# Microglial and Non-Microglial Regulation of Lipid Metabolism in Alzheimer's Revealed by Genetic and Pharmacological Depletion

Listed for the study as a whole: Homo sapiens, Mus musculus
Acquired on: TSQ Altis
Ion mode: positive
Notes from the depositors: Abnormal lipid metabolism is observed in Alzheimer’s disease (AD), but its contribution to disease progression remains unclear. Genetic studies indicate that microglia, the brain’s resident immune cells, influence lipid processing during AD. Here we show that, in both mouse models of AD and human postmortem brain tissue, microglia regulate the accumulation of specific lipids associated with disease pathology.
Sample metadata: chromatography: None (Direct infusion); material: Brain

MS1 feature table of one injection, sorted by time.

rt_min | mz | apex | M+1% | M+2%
0.29 | 914.9 | 1.7e5 | - | -
0.29 | 582.3 | 1.2e5 | - | -
0.29 | 965.1 | 1.1e5 | - | -
0.29 | 980.4 | 1.1e5 | - | -
0.30 | 596.4 | 2.4e5 | - | -
0.30 | 926.5 | 2.1e5 | - | -
0.30 | 642.3 | 1.9e5 | - | -
0.31 | 889.2 | 1.9e5 | - | -
0.32 | 885.7 | 2.3e5 | - | -
0.33 | 869.9 | 2.2e5 | - | -
0.33 | 664.4 | 2.2e5 | - | -
0.33 | 649.6 | 1.9e5 | - | -
0.33 | 935.4 | 1.9e5 | - | -
0.33 | 919.1 | 1.8e5 | - | -
0.33 | 668.0 | 1.7e5 | - | -
0.34 | 871.1 | 2.2e5 | - | -
0.35 | 557.0 | 2.6e5 | - | -
0.35 | 510.7 | 2.6e5 | - | -
0.35 | 920.6 | 1.9e5 | - | -
0.35 | 877.0 | 1.8e5 | - | -
0.35 | 941.1 | 1.3e5 | - | -
0.35 | 588.0 | 1.3e5 | - | -
0.36 | 536.8 | 2.6e5 | - | -
0.36 | 959.5 | 2.6e5 | - | -
0.36 | 864.8 | 2.2e5 | - | -
0.36 | 662.9 | 2.0e5 | - | -
0.36 | 626.3 | 1.9e5 | - | -
0.36 | 537.7 | 1.9e5 | - | -
0.36 | 963.7 | 1.6e5 | - | -
0.36 | 531.5 | 1.4e5 | - | -
0.36 | 926.9 | 1.3e5 | - | -
0.37 | 896.9 | 2.5e5 | - | -
0.37 | 984.8 | 2.3e5 | - | -
0.37 | 583.8 | 2.3e5 | - | -
0.37 | 983.3 | 2.1e5 | - | -
0.37 | 703.0 | 2.1e5 | - | -
0.37 | 937.4 | 2.1e5 | - | -
0.37 | 987.2 | 2.0e5 | - | -
0.37 | 955.9 | 2.0e5 | - | -
0.37 | 998.5 | 1.9e5 | - | -
